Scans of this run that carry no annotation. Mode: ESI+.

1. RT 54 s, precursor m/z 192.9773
100.0249 16
105.0037 11
110.0089 6
118.0352 7
128.0194 100
129.0204 23
130.0167 12
146.0298 28
147.0310 6
192.9771 21

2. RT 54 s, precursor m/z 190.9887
86.9932 4
100.0249 16
105.0037 11
105.9635 3
110.0088 5
118.0352 9
123.0141 3
128.0194 100
146.0299 30
190.9887 4

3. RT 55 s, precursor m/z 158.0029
56.9658 2
78.9977 5
97.0082 36
106.9924 30
111.9687 3
117.9907 2
125.0028 100
130.0168 3
134.9989 2
136.0010 3

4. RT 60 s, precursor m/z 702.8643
80.9486 100
82.9456 37
90.9773 69
158.9642 32
208.8922 9
216.9230 19
226.9515 60
278.8934 9
362.9256 13
363.0332 31

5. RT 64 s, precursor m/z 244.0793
137.0709 8
184.0841 7
186.0998 100
197.9916 7
199.1075 9
209.0918 20
226.0684 7
227.1019 7
230.0895 74
244.0789 53

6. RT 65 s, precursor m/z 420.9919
80.9485 8
164.9205 7
223.1073 4
245.1126 8
259.1287 20
275.1237 4
352.8461 5
363.0328 100
363.1245 4
364.0360 9

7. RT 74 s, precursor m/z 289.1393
60.0454 8
72.0815 8
84.0450 7
121.0285 11
152.0707 7
187.1080 8
229.1171 8
249.0275 12
267.0393 8
289.1397 100

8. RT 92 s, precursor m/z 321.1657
60.0455 20
84.0452 30
128.0706 25
138.0549 21
194.0818 23
235.1080 20
262.1279 41
290.1593 32
303.1550 35
321.1686 100

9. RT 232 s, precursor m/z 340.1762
70.0660 15
88.0400 12
98.0607 10
234.1123 10
276.1224 9
307.1291 12
321.1443 15
322.1297 24
323.1229 17
340.1760 100

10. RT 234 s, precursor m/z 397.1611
70.0660 42
72.0816 39
187.0752 41
319.1270 41
320.1142 40
351.1139 41
361.1362 39
365.1350 78
379.1493 100
380.1297 75

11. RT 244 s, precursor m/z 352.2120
307.1282 9
319.1286 10
320.1159 7
321.1119 10
321.1454 9
333.1453 8
334.1312 13
335.1255 15
335.1595 13
352.2128 100

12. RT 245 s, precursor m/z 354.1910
101.0603 12
262.1085 9
276.1232 9
308.1136 10
321.1443 10
336.1077 21
336.1406 19
336.2173 10
337.1381 20
354.1900 100

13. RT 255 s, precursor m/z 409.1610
86.0971 46
120.0813 67
243.1024 45
345.1387 40
359.1231 49
363.1530 38
373.1336 66
377.1310 79
391.1446 100
392.1306 75

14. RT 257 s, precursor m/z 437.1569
70.0660 87
83.0499 55
86.0971 90
120.0813 98
136.0754 100
359.1187 65
405.1283 81
405.1713 53
419.1434 98
419.1864 59

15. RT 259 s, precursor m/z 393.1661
120.0811 14
169.1015 11
301.1128 12
315.1324 12
333.1442 13
361.1399 31
375.1141 15
375.1555 29
376.1387 22
393.1641 100

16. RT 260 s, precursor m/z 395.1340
72.0815 46
120.0813 48
331.1204 50
349.1336 46
363.1175 54
363.1571 44
377.1300 100
377.1714 71
378.1110 55
378.1606 59

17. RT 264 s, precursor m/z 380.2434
86.0970 7
120.0810 5
231.1022 5
303.1319 4
349.1384 8
362.1253 5
362.1605 4
363.1086 6
363.1559 9
380.2480 100

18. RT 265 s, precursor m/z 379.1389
86.0975 61
273.1152 51
315.1263 58
319.1259 70
333.1390 64
347.1211 72
361.1373 100
361.1812 66
362.1177 64
362.1601 55

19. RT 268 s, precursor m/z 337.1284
260.0898 48
291.1280 46
292.1190 45
305.1122 99
305.1506 87
318.2060 96
319.1251 100
319.1651 72
320.1132 75
320.1472 68

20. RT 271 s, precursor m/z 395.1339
120.0814 87
173.0967 61
303.1275 59
331.1182 63
349.1342 67
363.1163 99
363.1556 59
377.1270 100
377.1747 80
378.1573 73

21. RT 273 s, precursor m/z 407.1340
70.0659 40
86.0972 47
120.0813 37
361.1323 44
375.1562 41
389.1237 51
389.1742 57
390.1189 40
390.1595 38
407.1395 100

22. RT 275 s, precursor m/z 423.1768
109.0650 46
201.0909 48
215.1074 49
345.1414 46
359.1143 77
373.1390 68
387.1477 47
391.1526 92
405.1686 100
406.1504 77

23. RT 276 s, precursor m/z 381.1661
99.0450 43
215.1078 54
243.0803 54
257.1196 42
304.1204 52
317.1422 51
332.1130 42
349.1412 100
363.1538 76
364.1381 84

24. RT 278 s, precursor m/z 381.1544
201.0912 29
215.1073 29
303.1289 36
304.1179 40
349.1400 79
350.1267 32
363.1126 29
363.1517 62
364.1399 51
381.1585 100

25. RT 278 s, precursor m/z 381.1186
120.0813 38
124.0758 40
189.0914 45
303.1291 42
304.1199 43
321.1422 61
331.1274 50
349.1404 97
363.1538 100
364.1389 68

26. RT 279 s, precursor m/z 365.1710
213.0913 13
215.1060 13
319.1184 15
333.1445 20
334.1291 17
347.1167 17
347.1593 20
348.1443 22
348.1799 19
365.1696 100

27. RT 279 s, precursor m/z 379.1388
213.0918 49
273.1143 46
319.1271 54
333.1388 46
347.1229 100
347.1608 51
361.1352 57
361.1811 70
362.1219 56
362.1623 66

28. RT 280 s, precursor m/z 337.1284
231.0989 58
246.1118 62
260.0923 67
277.1153 61
305.1129 98
305.1498 87
319.1270 100
319.1622 69
320.1144 84
320.1485 75

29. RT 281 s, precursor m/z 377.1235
107.0862 57
135.0808 68
211.1122 56
215.1073 57
271.0997 53
331.1227 57
345.1450 100
359.1194 59
359.1608 90
360.1452 60

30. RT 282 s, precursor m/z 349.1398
199.0429 32
257.1187 24
289.1157 27
304.1891 31
317.1123 36
317.1495 49
331.1225 36
332.1120 24
332.1519 25
349.1382 100

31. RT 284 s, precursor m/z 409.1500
120.0813 55
213.0904 42
331.1230 54
345.1385 48
363.1477 37
373.1320 46
377.1315 50
391.1421 100
392.1285 57
409.1476 94

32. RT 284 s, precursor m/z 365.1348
173.0956 37
227.1070 39
319.1218 38
320.1510 37
333.1063 42
333.1445 66
347.1147 57
347.1624 69
348.1452 57
365.1306 100

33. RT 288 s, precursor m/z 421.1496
120.0811 41
135.0807 33
176.0918 33
315.1269 33
389.1317 45
389.1716 32
403.1413 66
403.1861 34
404.1345 39
421.1552 100

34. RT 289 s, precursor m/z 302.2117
69.0707 3
86.0973 2
93.0706 2
109.0654 2
137.0600 2
183.1165 2
215.1061 1
257.1162 1
271.1054 2
302.2102 100

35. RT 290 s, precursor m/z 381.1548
95.0495 53
164.0702 55
173.0964 51
201.0907 53
215.1065 55
229.0861 55
321.1421 53
349.1384 91
363.1521 100
364.1396 71

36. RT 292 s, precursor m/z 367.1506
173.0963 47
215.1074 46
321.1349 47
331.1180 48
335.1231 100
335.1604 42
349.1333 79
350.1241 41
350.1608 48
367.1486 100

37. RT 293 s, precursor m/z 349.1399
122.0602 17
188.0916 18
285.1138 16
303.1279 16
317.1123 22
331.1240 29
331.1676 17
332.1126 16
332.1518 15
349.1379 100

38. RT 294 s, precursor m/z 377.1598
86.0972 52
95.0497 62
213.0909 52
227.1065 60
229.1234 48
243.1033 47
331.1573 57
345.1457 93
359.1584 100
360.1415 73

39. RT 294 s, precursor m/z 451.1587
84.0451 47
86.0971 54
95.0497 46
109.0655 54
120.0810 72
136.0757 44
180.1019 53
227.1057 42
419.1373 77
433.1493 100

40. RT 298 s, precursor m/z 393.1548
213.0898 60
227.1070 51
287.1287 50
315.1257 56
329.1395 51
333.1419 51
347.1554 57
361.1389 85
375.1508 100
376.1370 86

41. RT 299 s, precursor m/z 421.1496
86.0974 63
109.0657 50
120.0810 94
343.1222 61
361.1362 56
375.1478 58
389.1288 51
389.1731 55
403.1408 78
421.1547 100

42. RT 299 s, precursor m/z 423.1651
83.0499 47
120.0811 61
135.0804 43
255.1012 49
299.1288 56
363.1516 48
391.1499 76
405.1651 86
406.1448 60
423.1618 100

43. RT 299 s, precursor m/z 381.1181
95.0497 54
173.0960 61
215.1065 56
229.1229 53
243.1021 52
304.1194 58
316.1185 84
349.1396 90
363.1519 100
364.1376 71

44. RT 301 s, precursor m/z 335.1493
173.0966 51
201.0905 51
215.1070 57
229.0858 51
229.1213 49
271.1334 50
289.1130 43
303.1333 100
317.1440 66
318.1349 64

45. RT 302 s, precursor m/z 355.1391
70.0659 79
99.0446 63
101.0604 87
114.0916 100
159.0806 67
203.1073 63
231.1007 74
259.0959 76
323.1227 88
337.1334 79

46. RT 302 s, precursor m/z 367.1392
189.0908 63
229.1213 60
243.1009 72
289.1103 78
303.1245 89
317.1071 60
335.1203 81
335.1551 81
349.1310 100
350.1234 66

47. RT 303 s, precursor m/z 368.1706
159.0804 75
189.0901 76
245.1170 63
290.1045 65
305.1393 62
333.1345 68
336.1441 64
350.1192 72
350.1624 100
351.1490 73

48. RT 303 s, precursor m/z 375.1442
70.0659 62
86.0970 55
97.0652 50
107.0860 55
130.0862 51
157.1011 54
174.1125 100
329.1397 61
357.1366 72
358.1631 56

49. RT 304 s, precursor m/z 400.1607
99.0446 70
117.0550 100
121.0654 62
203.1071 61
305.1023 60
337.1291 65
365.1233 63
368.1301 94
382.1505 60
383.1319 63

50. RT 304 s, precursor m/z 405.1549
83.0499 59
95.0497 67
211.1117 65
239.1071 59
281.1174 57
341.1387 58
345.1386 59
359.1527 63
386.2327 100
387.1473 82

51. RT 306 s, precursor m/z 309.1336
59.0501 62
101.0603 85
203.1069 60
231.1001 57
250.1070 63
264.1240 60
277.1185 100
278.1031 60
291.1276 59
292.1191 85

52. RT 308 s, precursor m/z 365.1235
173.0963 45
182.0813 75
227.1080 46
273.1161 40
287.1316 51
288.1241 52
333.1051 41
333.1440 100
347.1560 64
348.1455 52

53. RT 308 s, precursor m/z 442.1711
70.0661 87
86.0971 90
95.0499 89
104.1077 100
163.0756 84
184.0743 94
301.1084 87
347.1119 90
407.1293 94
425.1316 82

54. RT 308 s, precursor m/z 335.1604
201.0908 20
215.1077 19
229.1223 20
257.1153 20
258.1125 21
289.1448 23
303.1337 33
304.1182 19
317.1437 29
335.1577 100

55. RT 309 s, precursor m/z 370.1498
95.0496 73
109.0652 69
173.0965 77
189.0911 83
203.1063 70
231.1006 78
292.1198 69
338.1245 100
352.1398 78
353.1170 71

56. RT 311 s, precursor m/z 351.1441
231.1000 51
245.1162 62
259.1300 50
274.1087 48
287.1291 63
291.1305 54
305.1425 60
319.1291 100
320.1141 49
333.1384 76

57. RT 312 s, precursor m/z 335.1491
173.0960 53
185.0968 60
201.0908 57
215.1061 66
229.0855 67
229.1210 57
289.1443 78
303.1338 100
317.1429 70
318.1346 54

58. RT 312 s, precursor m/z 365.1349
182.0816 17
259.1069 23
273.1199 19
291.1336 24
333.1450 24
337.1392 19
347.1119 21
347.1541 18
348.1446 19
365.1345 100

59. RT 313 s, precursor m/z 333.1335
173.0965 47
185.0959 48
199.1118 54
213.0911 50
227.1061 56
273.1173 58
287.1291 62
301.1177 67
315.0968 100
315.1282 48

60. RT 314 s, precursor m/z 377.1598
215.1065 61
271.0950 59
271.1305 52
299.1311 49
313.1437 63
317.1417 63
331.1186 49
345.1440 94
359.1558 100
360.1456 77

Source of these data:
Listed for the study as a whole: Synechococcus, environmental samples
Instrument: Q Exactive
Sample: method: Pos mode, MS2
Data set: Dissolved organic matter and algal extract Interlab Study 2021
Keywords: Marine water, Phytoplankton
MassIVE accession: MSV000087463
